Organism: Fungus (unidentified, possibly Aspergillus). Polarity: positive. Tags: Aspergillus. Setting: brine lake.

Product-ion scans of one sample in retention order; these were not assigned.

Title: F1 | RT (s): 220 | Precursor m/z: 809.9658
m/z       intensity
263.139   14.1
264.143   2.2
357.179   1.6
360.191   100.0
361.194   21.5
362.198   2.5
459.259   4.1
460.260   1.3
467.272   1.3
496.756   1.1
580.836   1.3
581.338   1.1
583.321   1.2
638.350   2.6
725.415   1.2
764.425   1.7
805.450   1.1
806.406   2.4
807.340   1.2
807.409   1.7
807.439   1.4
808.395   1.4

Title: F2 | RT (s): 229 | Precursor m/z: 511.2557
m/z       intensity
255.113   100.0
255.140   3.2
256.116   24.0
263.136   3.2
283.108   52.9
284.111   8.2
297.140   2.4
335.151   2.5
349.174   2.4
380.157   10.9
387.691   2.6
395.139   2.4
395.193   3.2
444.213   2.4
508.186   2.4
508.243   2.4
508.297   2.4
509.211   2.5
509.248   2.8
509.279   2.7
509.328   2.4
511.252   6.8

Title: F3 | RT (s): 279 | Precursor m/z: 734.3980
m/z       intensity
266.114   9.4
266.174   7.7
268.130   7.1
283.140   15.4
330.242   12.7
335.135   8.5
348.252   27.7
362.270   14.2
388.247   19.3
389.251   9.0
399.262   6.8
406.257   14.2
434.252   13.9
435.254   7.1
452.264   13.5
521.284   15.6
522.289   7.4
590.304   8.9
596.353   40.7
597.357   17.7
665.372   9.0
734.396   100.0

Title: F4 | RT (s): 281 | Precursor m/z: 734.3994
m/z       intensity
266.113   20.0
283.140   10.6
330.242   13.0
335.134   7.1
337.236   7.3
348.254   17.1
362.268   12.8
388.247   18.3
406.259   8.8
417.274   9.8
434.251   20.0
449.299   11.1
452.262   30.2
453.268   7.5
521.285   20.3
522.287   9.6
590.307   10.1
596.352   26.1
597.358   7.3
665.373   22.6
666.379   12.4
734.395   100.0

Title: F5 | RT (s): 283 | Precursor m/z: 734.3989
m/z       intensity
266.113   14.9
283.139   13.2
313.215   9.8
330.242   11.7
332.259   10.8
348.251   23.9
362.268   17.7
388.248   22.2
399.266   10.5
417.272   9.5
434.254   30.0
449.300   11.7
452.263   38.9
521.284   19.8
522.289   9.4
538.311   11.4
590.306   16.1
596.351   16.4
665.374   33.4
666.378   20.7
717.366   13.5
734.396   100.0

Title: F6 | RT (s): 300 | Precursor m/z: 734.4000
m/z       intensity
266.114   33.4
283.141   7.3
330.242   9.6
335.135   21.8
337.237   10.0
348.252   13.8
362.269   13.1
388.249   9.7
400.269   5.6
434.253   16.1
435.255   5.0
452.264   41.5
453.268   4.8
518.325   11.8
521.284   8.1
590.306   9.3
596.354   8.1
658.378   5.9
665.374   16.5
717.369   7.0
718.372   4.7
734.397   100.0

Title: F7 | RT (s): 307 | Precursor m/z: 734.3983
m/z       intensity
266.114   68.9
267.115   8.2
283.141   12.5
291.145   7.2
330.243   7.5
335.135   32.4
337.239   8.3
348.253   7.8
362.268   10.8
388.249   7.3
406.257   5.5
434.252   8.4
452.263   38.0
453.268   8.9
454.269   5.7
521.283   8.7
596.355   13.1
665.373   26.5
666.376   11.6
702.366   5.4
717.365   6.0
734.396   100.0

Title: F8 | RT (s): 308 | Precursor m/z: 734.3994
m/z       intensity
266.113   78.9
267.117   8.9
283.140   16.3
330.242   15.4
335.136   35.7
336.137   8.2
337.238   9.2
348.252   15.7
362.268   9.2
388.250   13.9
400.271   9.2
406.257   9.6
434.251   8.9
452.263   55.6
453.267   12.6
521.285   14.4
535.268   7.2
596.353   16.9
658.379   6.6
665.376   23.6
666.378   12.6
734.395   100.0

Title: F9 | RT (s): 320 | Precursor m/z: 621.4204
m/z       intensity
540.006   0.5
621.418   100.0

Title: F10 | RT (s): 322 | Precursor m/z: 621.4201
m/z       intensity
540.004   0.8
621.418   100.0

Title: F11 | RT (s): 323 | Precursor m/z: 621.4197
m/z       intensity
540.005   1.2
621.418   100.0

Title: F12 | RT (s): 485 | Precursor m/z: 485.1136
m/z       intensity
268.006   0.6
281.051   1.1
282.051   1.0
283.048   1.0
283.175   2.4
299.064   0.6
300.063   0.5
301.060   0.9
343.130   0.7
346.235   0.5
356.072   0.6
357.072   0.8
399.177   4.4
400.182   1.1
482.311   3.0
482.815   0.7
483.323   0.6
485.112   100.0

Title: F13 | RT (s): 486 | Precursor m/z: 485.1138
m/z       intensity
263.046   0.8
266.076   0.9
268.995   0.7
281.052   0.7
282.050   2.0
283.048   1.4
283.174   4.2
299.060   0.7
300.064   0.9
306.062   0.7
336.087   1.4
337.083   1.5
356.069   0.8
357.071   0.9
358.067   0.8
399.179   6.3
400.183   1.4
443.200   0.8
481.279   0.8
482.313   1.7
483.313   1.0
485.112   100.0

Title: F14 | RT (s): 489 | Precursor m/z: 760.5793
m/z       intensity
257.247   19.9
265.165   10.9
301.274   47.3
302.278   12.0
309.190   11.8
336.086   5.2
337.086   7.3
353.216   5.8
397.238   5.5
399.176   9.5
407.337   5.1
443.203   9.8
487.229   18.3
499.316   5.4
627.462   7.4
667.497   10.1
668.503   8.3
685.509   5.0
743.550   23.8
744.551   10.1
758.565   7.0
760.577   100.0

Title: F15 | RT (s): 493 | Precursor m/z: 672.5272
m/z       intensity
257.248   44.0
258.251   13.1
265.164   23.6
267.165   7.2
267.180   8.7
301.274   100.0
302.277   20.2
309.192   13.6
325.223   7.0
337.086   13.3
353.217   16.6
411.259   10.1
443.206   11.0
487.236   9.0
521.401   8.3
531.259   19.7
539.414   9.4
580.451   11.0
597.452   7.6
655.497   34.4
656.502   16.9
672.525   50.1

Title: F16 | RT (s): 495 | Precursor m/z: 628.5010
m/z       intensity
257.248   39.1
258.249   12.0
265.166   14.3
301.274   100.0
302.277   36.7
309.190   15.1
338.092   5.9
345.299   15.6
367.232   19.2
389.324   7.7
407.336   8.4
429.318   13.1
433.354   7.3
477.374   12.9
487.230   17.6
488.234   10.3
495.390   6.8
535.418   13.4
536.424   11.1
611.471   16.8
612.472   11.1
628.498   51.2

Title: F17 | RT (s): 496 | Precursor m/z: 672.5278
m/z       intensity
249.164   12.9
253.021   12.6
257.249   35.7
258.253   10.7
265.164   29.5
267.180   15.0
301.274   100.0
302.280   44.2
309.192   12.9
336.091   14.5
337.085   11.5
355.218   9.9
363.309   11.3
443.200   17.7
470.085   11.3
473.342   18.5
531.257   37.8
539.414   16.6
579.446   27.1
580.448   15.0
655.503   39.1
672.525   81.2

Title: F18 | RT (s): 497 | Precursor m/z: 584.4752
m/z       intensity
257.247   50.3
258.251   24.0
262.936   6.4
265.167   12.2
298.311   17.2
301.274   74.1
302.276   20.8
303.279   7.1
311.296   18.2
323.206   15.1
337.083   6.0
345.300   12.5
359.064   6.0
385.294   6.8
491.392   17.4
509.406   7.1
531.258   7.8
567.445   29.8
568.452   10.6
582.581   100.0
582.618   8.8
584.471   14.8

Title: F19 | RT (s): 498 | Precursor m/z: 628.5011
m/z       intensity
237.054   7.4
257.250   23.2
258.248   8.8
265.164   33.0
281.199   8.0
301.274   100.0
301.371   10.0
302.278   46.8
309.191   18.2
337.087   17.6
367.230   9.4
371.156   8.6
404.949   7.4
406.962   11.8
429.323   12.4
438.468   7.4
487.237   9.2
496.390   7.6
535.419   10.2
578.366   37.8
611.473   22.4
628.496   27.6

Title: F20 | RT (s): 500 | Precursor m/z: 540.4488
m/z       intensity
237.052   9.2
257.248   21.8
266.075   8.2
279.182   14.4
280.183   6.5
281.051   31.5
282.050   7.2
283.050   8.2
299.062   14.3
300.063   5.5
301.274   100.0
302.276   22.9
327.965   7.7
336.089   5.7
345.975   6.4
415.036   7.0
447.369   9.5
465.377   5.9
490.310   13.3
490.809   7.2
523.416   9.7
540.448   6.0

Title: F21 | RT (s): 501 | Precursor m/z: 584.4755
m/z       intensity
257.246   34.9
258.250   8.6
265.166   11.3
298.313   7.4
301.275   29.4
302.275   16.1
311.295   18.2
316.321   7.9
323.205   13.4
336.089   6.6
359.068   5.0
363.311   5.5
491.392   10.7
492.398   4.8
534.336   27.1
534.837   24.7
538.149   4.8
567.445   9.7
570.768   7.9
581.324   6.0
582.581   100.0
584.475   6.7

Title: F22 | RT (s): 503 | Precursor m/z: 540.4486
m/z       intensity
257.247   53.0
262.938   19.0
279.179   21.9
281.050   69.2
281.080   17.8
282.053   26.7
283.046   23.5
299.060   43.7
300.061   18.2
301.058   17.0
301.274   100.0
302.275   43.3
316.050   17.8
319.286   17.8
321.963   19.8
327.200   40.5
337.087   20.2
359.030   16.6
447.365   37.3
490.309   69.6
490.814   22.7
523.417   17.4

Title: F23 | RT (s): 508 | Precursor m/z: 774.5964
m/z       intensity
257.248   26.4
258.251   5.8
265.164   11.6
301.274   80.9
302.277   20.8
309.190   14.2
310.191   3.9
337.083   5.2
345.297   6.3
353.217   8.4
397.241   4.4
455.283   6.0
477.381   5.8
521.405   4.6
565.432   7.0
583.439   12.6
584.443   5.6
623.473   18.0
624.473   12.8
757.566   15.5
758.569   5.3
774.593   100.0

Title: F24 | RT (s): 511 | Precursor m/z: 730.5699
m/z       intensity
257.248   30.6
258.251   9.0
265.165   18.5
267.180   5.8
301.274   100.0
302.277   17.6
309.190   10.3
325.221   4.1
345.299   4.9
353.217   7.9
411.258   7.1
433.351   7.1
451.363   4.2
477.379   3.9
521.402   7.2
522.410   4.4
539.415   9.9
579.447   19.1
580.450   6.6
713.540   14.8
714.546   4.8
730.566   66.0

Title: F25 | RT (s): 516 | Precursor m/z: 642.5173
m/z       intensity
257.248   55.8
258.251   12.4
265.165   19.7
266.168   6.7
301.273   100.0
302.277   21.2
303.280   2.8
323.207   14.8
337.083   2.8
345.301   7.8
346.305   3.0
389.329   3.2
407.331   2.9
433.352   7.1
434.358   3.0
451.361   9.1
452.368   2.9
491.393   18.9
492.395   12.5
625.489   14.4
626.491   6.3
642.514   23.5

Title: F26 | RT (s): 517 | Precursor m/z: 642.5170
m/z       intensity
237.052   5.1
257.247   66.7
258.251   23.3
265.165   24.6
266.167   4.6
301.273   100.0
302.277   33.6
323.206   14.1
324.210   5.7
345.300   13.3
346.302   4.1
357.145   4.4
363.310   6.7
433.352   8.4
434.359   5.4
451.361   7.8
452.367   3.7
491.393   22.6
492.396   9.4
625.487   15.6
626.490   9.1
642.514   24.1

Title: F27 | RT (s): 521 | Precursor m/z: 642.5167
m/z       intensity
237.054   12.8
257.247   64.5
258.251   34.3
265.166   33.7
281.191   7.8
283.261   9.1
301.274   100.0
302.277   38.6
323.205   17.2
336.088   8.5
337.089   15.9
339.162   12.6
345.299   12.6
346.299   8.5
359.066   10.5
360.113   8.7
427.056   8.7
451.364   16.5
491.394   16.3
492.398   14.3
625.487   22.1
642.515   39.9

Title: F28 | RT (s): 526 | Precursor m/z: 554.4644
m/z       intensity
237.051   9.8
257.247   100.0
258.254   15.2
275.256   10.2
301.273   65.1
302.278   18.0
331.917   6.7
337.087   14.4
339.156   16.5
345.301   6.7
355.067   10.4
357.146   23.8
358.150   7.1
363.307   8.4
403.341   54.9
404.344   7.3
534.184   7.1
537.436   24.6
538.434   12.7
550.629   23.0
551.355   12.7
551.632   6.7

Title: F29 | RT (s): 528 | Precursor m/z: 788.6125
m/z       intensity
257.247   37.1
258.250   11.3
265.165   12.9
301.273   100.0
302.277   20.9
309.190   16.8
337.083   3.7
345.299   5.5
346.303   4.8
353.217   8.1
389.326   8.2
411.256   6.6
433.350   6.2
477.376   5.1
495.388   4.4
521.402   11.5
539.412   12.5
579.447   21.2
580.447   11.6
771.581   8.5
772.583   5.2
788.607   92.4

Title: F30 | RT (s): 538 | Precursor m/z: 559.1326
m/z       intensity
355.070   1.2
356.070   1.8
357.067   1.5
559.131   100.0

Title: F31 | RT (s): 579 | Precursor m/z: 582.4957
m/z       intensity
253.024   7.4
257.246   5.7
285.279   100.0
286.282   27.9
298.311   13.8
311.294   19.4
315.288   8.6
329.305   12.0
330.310   8.9
333.189   8.0
337.079   7.3
371.163   8.9
377.214   19.5
392.342   6.6
419.221   6.1
421.245   5.7
431.369   6.5
443.823   5.9
501.376   8.1
566.465   8.0
578.376   7.8
580.346   5.8

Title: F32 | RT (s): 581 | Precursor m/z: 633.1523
m/z       intensity
355.070   1.2
356.071   1.3
357.068   1.0
631.475   2.0
633.151   100.0

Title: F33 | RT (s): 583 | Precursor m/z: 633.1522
m/z       intensity
355.070   1.2
356.070   1.6
357.068   0.8
631.475   1.6
633.151   100.0

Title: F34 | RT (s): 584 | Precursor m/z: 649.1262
m/z       intensity
237.054   1.6
265.962   1.4
270.979   1.0
371.161   1.2
645.152   1.5
645.491   100.0
646.152   1.6
646.495   44.8
647.144   1.8
647.341   4.3
647.467   1.6
647.497   8.5
649.124   20.9

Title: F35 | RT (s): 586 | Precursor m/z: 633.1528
m/z       intensity
281.051   0.9
282.051   0.6
355.070   1.2
356.070   2.0
357.070   1.9
358.067   0.8
371.100   0.6
631.475   5.0
633.150   100.0

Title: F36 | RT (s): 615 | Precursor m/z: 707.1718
m/z       intensity
355.070   1.1
356.071   1.0
357.068   0.8
703.533   1.1
704.536   0.6
707.170   100.0

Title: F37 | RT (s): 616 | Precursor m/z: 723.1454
m/z       intensity
256.964   0.5
265.962   0.7
314.968   0.6
362.925   2.1
373.024   0.6
379.917   0.5
385.175   0.6
430.914   1.3
453.162   1.3
685.434   0.9
686.437   0.6
719.169   1.4
719.525   0.7
720.168   0.9
720.490   0.5
721.164   0.7
723.143   100.0

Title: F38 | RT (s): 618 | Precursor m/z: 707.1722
m/z       intensity
355.070   0.9
356.070   0.8
357.069   0.5
703.532   0.9
704.537   0.5
707.170   100.0

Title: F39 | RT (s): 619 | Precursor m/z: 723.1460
m/z       intensity
253.027   2.8
256.965   1.8
270.977   2.7
282.952   1.8
294.937   2.5
311.927   2.3
314.967   1.7
352.895   2.6
362.926   5.1
372.026   1.6
373.026   3.2
379.913   3.5
385.180   1.8
447.901   6.1
453.163   2.8
519.095   1.7
685.432   3.1
686.439   2.5
719.164   3.3
719.538   2.8
721.165   3.3
723.143   100.0

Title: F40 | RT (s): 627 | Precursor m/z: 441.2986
m/z       intensity
236.055   1.9
237.049   4.6
253.912   1.5
280.981   1.4
315.156   14.9
316.158   1.4
371.164   2.2
385.177   2.5
386.180   1.4
386.306   1.4
437.394   1.8
438.233   1.5
438.396   1.7
439.310   5.6
439.335   4.0
441.297   100.0

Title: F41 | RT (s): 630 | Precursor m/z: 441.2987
m/z       intensity
237.051   10.2
269.225   2.3
315.157   11.5
316.161   3.4
336.086   2.3
355.146   2.7
376.273   2.3
385.176   5.8
437.401   3.2
439.304   9.7
439.332   2.9
439.371   5.8
441.298   100.0

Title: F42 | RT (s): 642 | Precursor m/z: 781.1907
m/z       intensity
266.999   0.6
281.050   1.7
299.061   0.5
341.016   0.8
355.070   3.3
356.070   2.3
357.068   1.7
358.068   0.5
371.101   2.1
372.100   1.2
373.027   0.6
373.099   1.1
429.089   0.9
430.088   1.3
431.086   0.6
781.188   100.0

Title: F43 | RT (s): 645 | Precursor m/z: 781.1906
m/z       intensity
252.020   0.8
265.962   0.9
281.051   1.9
282.051   1.5
285.011   1.1
297.083   0.9
299.062   1.1
355.070   5.5
356.070   3.3
357.069   2.1
359.028   1.1
371.102   4.0
372.028   1.2
372.102   3.3
373.027   2.0
373.100   1.4
429.087   1.7
430.090   1.6
431.087   1.7
447.115   0.8
508.997   0.9
781.187   100.0

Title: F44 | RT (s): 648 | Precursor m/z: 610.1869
m/z       intensity
267.000   7.1
268.000   1.1
281.052   10.4
282.052   2.2
283.049   1.1
285.010   3.8
299.062   5.1
300.063   1.2
326.966   1.1
355.071   100.0
356.071   29.0
357.068   11.9
358.069   2.2
371.101   1.4
373.081   1.0
400.985   4.2
401.986   1.4
415.037   6.0
416.037   2.0
417.034   1.0
418.995   1.9
489.055   2.1

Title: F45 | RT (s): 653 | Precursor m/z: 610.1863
m/z       intensity
266.999   7.3
267.999   1.4
281.051   11.5
282.052   2.5
283.049   1.1
285.010   3.7
299.062   4.8
300.062   1.2
326.966   1.2
355.070   100.0
356.071   29.9
357.068   12.1
358.068   2.2
371.101   1.4
400.985   4.6
401.985   1.3
415.037   6.2
416.037   2.2
417.035   1.2
418.995   1.7
489.055   2.1
490.056   1.0

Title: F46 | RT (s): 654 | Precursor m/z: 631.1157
m/z       intensity
358.962   0.7
378.972   0.7
415.251   0.6
512.193   0.6
629.492   0.8
631.113   100.0

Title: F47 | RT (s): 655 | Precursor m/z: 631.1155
m/z       intensity
237.047   1.0
295.968   0.8
629.467   0.8
629.492   1.1
631.113   100.0

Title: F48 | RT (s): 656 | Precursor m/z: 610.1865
m/z       intensity
266.999   8.3
267.999   1.4
281.051   10.6
282.052   2.8
283.049   1.3
285.010   4.0
299.062   5.7
300.062   1.2
344.976   1.0
355.070   100.0
356.071   30.5
357.068   12.1
358.067   2.2
371.102   1.3
400.984   4.8
401.984   1.6
415.036   6.7
416.037   2.6
417.035   1.3
418.994   2.5
489.055   2.1
490.056   1.3

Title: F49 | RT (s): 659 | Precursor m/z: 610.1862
m/z       intensity
267.000   8.1
267.999   1.6
281.052   11.1
282.053   2.5
285.010   4.2
286.011   1.3
299.062   6.1
300.062   1.3
344.975   1.5
355.070   100.0
356.070   32.3
357.067   13.1
358.067   1.8
371.100   2.0
400.984   6.0
401.984   2.0
415.036   6.9
416.037   2.2
417.035   1.8
418.995   2.6
489.056   2.2
490.054   1.8

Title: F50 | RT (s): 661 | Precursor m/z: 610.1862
m/z       intensity
266.999   7.6
267.999   1.5
281.051   13.6
282.052   2.8
285.009   4.9
299.062   6.4
300.062   1.6
355.070   100.0
356.070   31.3
357.068   12.8
358.068   2.0
371.101   1.7
373.081   1.1
400.984   4.0
401.984   2.0
415.037   6.6
416.037   3.5
417.035   1.0
418.995   2.1
419.994   1.0
489.054   2.2
490.056   1.7

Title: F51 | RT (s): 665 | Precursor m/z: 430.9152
m/z       intensity
237.053   2.3
264.093   1.7
294.152   1.6
309.279   5.3
310.281   3.2
311.294   11.6
312.299   5.4
366.101   1.7
427.156   1.7
427.239   1.7
427.302   1.9
427.336   2.0
427.465   1.6
428.307   2.8
428.345   3.5
429.279   4.5
429.318   100.0

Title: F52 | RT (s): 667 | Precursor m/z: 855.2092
m/z       intensity
299.061   1.4
311.929   2.4
355.069   4.8
356.069   2.5
357.067   1.6
362.925   8.6
371.100   2.2
373.026   1.4
378.899   1.6
379.915   3.9
429.089   1.6
430.912   9.7
446.888   1.9
447.903   12.8
472.922   1.4
498.901   1.7
515.891   4.1
583.876   3.5
853.069   1.4
853.169   18.0
853.571   1.5
855.206   100.0

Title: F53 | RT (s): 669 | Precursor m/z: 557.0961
m/z       intensity
254.947   5.4
256.961   3.6
265.963   6.1
270.978   11.2
294.940   2.9
352.809   2.8
352.896   8.9
354.892   2.6
362.924   3.9
385.176   5.7
515.284   2.7
552.231   4.1
553.314   4.2
553.440   4.8
553.480   7.0
554.444   2.8
554.483   6.1
555.458   16.1
557.093   100.0

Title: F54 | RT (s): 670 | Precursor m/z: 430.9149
m/z       intensity
309.280   6.0
311.296   16.7
312.297   3.8
365.104   14.3
366.106   4.9
386.175   4.7
427.306   4.4
427.338   4.1
428.366   3.7
429.284   4.8
429.319   100.0

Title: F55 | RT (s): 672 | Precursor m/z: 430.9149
m/z       intensity
309.280   8.6
311.293   10.8
312.296   10.6
365.107   11.0
427.339   8.1
428.364   3.8
429.317   100.0
